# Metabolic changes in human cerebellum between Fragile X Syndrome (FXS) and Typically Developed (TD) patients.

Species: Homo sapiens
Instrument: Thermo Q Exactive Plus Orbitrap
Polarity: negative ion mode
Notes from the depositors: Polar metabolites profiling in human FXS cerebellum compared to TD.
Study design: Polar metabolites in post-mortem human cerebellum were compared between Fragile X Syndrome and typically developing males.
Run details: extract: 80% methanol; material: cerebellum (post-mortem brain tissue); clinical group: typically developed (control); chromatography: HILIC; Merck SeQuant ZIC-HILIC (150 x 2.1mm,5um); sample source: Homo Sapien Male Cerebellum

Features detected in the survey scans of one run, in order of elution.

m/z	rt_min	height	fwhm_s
116.931	12.27	7.8e4	9
152.071	12.27	2.5e4	15
99.044	12.27	2.4e4	15
197.154	12.27	2.3e4	31
115.039	12.29	1.7e5	13
115.050	12.29	2.3e4	54
142.050	12.29	2.3e4	9
150.001	12.32	2.6e4	7
85.998	12.32	2.2e4	15
153.066	12.34	3.3e4	17
146.071	12.34	2.9e4	10
220.146	12.34	2.9e4	5
182.988	12.34	2.8e4	57
226.844	12.34	2.4e4	4
212.094	12.34	2.4e4	9
116.034	12.34	2.1e4	7
74.989	12.37	2.3e4	9
125.060	12.37	2.1e4	25
136.051	12.39	1.1e5	16
201.113	12.39	2.2e4	28
240.871	12.42	1.7e5	122
118.926	12.42	1.4e5	33
201.906	12.42	4.2e4	68
237.871	12.44	1.2e5	110
238.870	12.44	1.1e5	119
239.871	12.44	7.0e4	80
355.188	12.44	2.7e4	22
164.954	12.44	2.2e4	17
100.984	12.46	1.9e5	41
84.008	12.46	1.9e5	58
92.024	12.46	1.2e5	23
82.028	12.46	1.1e5	20
124.050	12.46	1.0e5	15
108.019	12.46	7.1e4	23
138.066	12.46	6.5e4	15
219.992	12.46	4.5e4	22
160.062	12.46	4.0e4	12
123.019	12.46	3.7e4	16
161.082	12.46	3.6e4	10
112.050	12.46	2.6e4	39
269.024	12.46	2.3e4	19
138.019	12.46	2.2e4	26
294.179	12.46	2.1e4	9
122.035	12.49	2.1e5	15
163.062	12.49	2.0e5	19
131.035	12.49	2.0e5	7
115.039	12.49	1.7e5	10
134.035	12.49	1.7e5	19
91.029	12.49	1.6e5	15
157.051	12.49	1.5e5	12
101.060	12.49	1.5e5	19
130.040	12.49	1.4e5	10
175.062	12.49	1.4e5	12
159.067	12.49	1.4e5	12
133.051	12.49	1.4e5	9
118.040	12.49	1.3e5	10
120.065	12.49	1.3e5	29
171.067	12.49	1.3e5	25
120.056	12.49	1.2e5	25
186.078	12.49	1.2e5	10
189.078	12.49	1.2e5	9
121.051	12.49	1.2e5	23
162.066	12.49	1.1e5	12
150.066	12.49	1.1e5	20
172.062	12.49	1.0e5	10
230.151	12.49	1.0e5	16
105.045	12.49	1.0e5	19
147.067	12.49	9.9e4	9
187.062	12.49	9.7e4	12
202.073	12.49	9.3e4	9
177.077	12.49	7.9e4	15
216.089	12.49	7.5e4	10
125.035	12.49	6.9e4	15
110.035	12.49	6.8e4	16
219.028	12.49	6.7e4	19
164.046	12.49	6.0e4	9
201.077	12.49	5.6e4	12
133.040	12.49	5.5e4	15
144.056	12.49	5.3e4	16
152.046	12.49	5.2e4	10
205.073	12.49	5.1e4	6
184.062	12.49	5.0e4	9
146.071	12.49	5.0e4	10
150.030	12.49	5.0e4	7
178.061	12.49	4.9e4	7
119.024	12.49	4.7e4	10
228.089	12.49	4.7e4	3
230.105	12.49	4.6e4	3
188.057	12.49	4.5e4	9
166.061	12.49	4.3e4	17
139.050	12.49	4.2e4	12
193.072	12.49	4.1e4	6
174.066	12.49	4.0e4	10
116.024	12.49	4.0e4	10
204.088	12.49	3.7e4	6
255.100	12.49	3.7e4	3
176.046	12.49	3.6e4	6
212.094	12.49	3.5e4	6
151.050	12.49	3.4e4	12
135.055	12.49	3.3e4	17
226.073	12.49	3.2e4	6
116.932	12.49	3.1e4	19
138.030	12.49	2.8e4	13
191.093	12.49	2.7e4	6
229.085	12.49	2.7e4	4
141.066	12.49	2.6e4	12
244.084	12.49	2.5e4	7
199.073	12.49	2.5e4	6
232.084	12.49	2.4e4	4
110.999	12.49	2.2e4	6
242.105	12.49	2.1e4	6
100.932	12.51	8.7e4	12
185.090	12.51	8.2e4	17
242.873	12.51	7.1e4	77
115.920	12.51	5.5e4	17
313.186	12.51	5.3e4	13
170.996	12.51	4.8e4	23
97.028	12.51	3.8e4	7
263.008	12.51	3.2e4	17
220.026	12.51	3.1e4	8
127.050	12.51	3.1e4	12
201.033	12.51	2.9e4	12
126.030	12.51	2.7e4	54
328.017	12.51	2.5e4	16
98.023	12.54	1.5e5	87
107.024	12.54	1.1e5	12
230.076	12.54	9.1e4	13
149.046	12.54	8.6e4	19
198.078	12.54	7.6e4	23
245.023	12.54	5.9e4	12
190.073	12.54	5.9e4	22
265.057	12.54	5.5e4	17
347.124	12.54	5.2e4	13
111.055	12.54	4.8e4	22
134.071	12.54	4.7e4	13
225.089	12.54	3.2e4	3
243.100	12.54	3.1e4	7
241.084	12.54	2.7e4	10
240.089	12.54	2.7e4	7
404.105	12.54	2.6e4	13
124.039	12.54	2.6e4	12
349.119	12.54	2.5e4	12
114.055	12.54	2.5e4	17
237.090	12.54	2.3e4	10
287.039	12.54	2.2e4	15
431.106	12.54	2.1e4	16
234.872	12.56	1.1e5	113
263.019	12.56	6.6e4	15
109.941	12.56	3.4e4	60
303.011	12.56	3.3e4	19
285.000	12.56	3.0e4	21
298.995	12.56	2.6e4	21
151.039	12.56	2.6e4	28
221.024	12.56	2.4e4	13
265.014	12.56	2.4e4	19
131.035	12.58	1.2e5	4
236.870	12.58	7.1e4	80
200.173	12.58	2.2e4	45
207.138	12.61	2.1e4	12
126.055	12.63	3.5e4	106
80.964	12.66	2.0e5	4
97.028	12.68	3.6e4	7
96.976	12.68	2.2e4	15
91.029	12.71	6.6e4	6
142.050	12.71	2.8e4	12
87.019	12.71	2.8e4	16
106.917	12.71	2.1e4	10
116.923	12.73	3.1e4	6
122.032	12.73	2.6e4	39
149.046	12.75	5.3e4	26
173.046	12.75	4.0e4	9
93.008	12.75	3.6e4	10
160.062	12.75	2.2e4	10
194.876	12.78	2.9e4	33
217.854	12.78	2.4e4	10
134.894	12.80	2.1e5	28
129.055	12.80	1.5e5	6
120.065	12.80	1.2e5	12
342.044	12.80	8.9e4	10
97.028	12.80	3.3e4	6
188.939	12.80	2.6e4	13
179.056	12.80	2.5e4	12
302.052	12.83	1.8e5	10
216.853	12.83	8.5e4	15
159.527	12.83	4.3e4	12
146.071	12.83	3.0e4	15
216.051	12.83	2.8e4	7
240.051	12.83	2.8e4	9
364.027	12.83	2.6e4	10
99.007	12.83	2.6e4	46
196.903	12.85	3.5e4	77
133.065	12.85	2.6e4	17
137.023	12.85	2.2e4	19
186.078	12.88	7.4e4	23
116.930	12.88	7.3e4	7
146.035	12.88	3.8e4	25
112.050	12.88	2.8e4	6
127.039	12.88	2.6e4	80
200.093	12.88	2.5e4	12
144.056	12.92	3.5e4	26
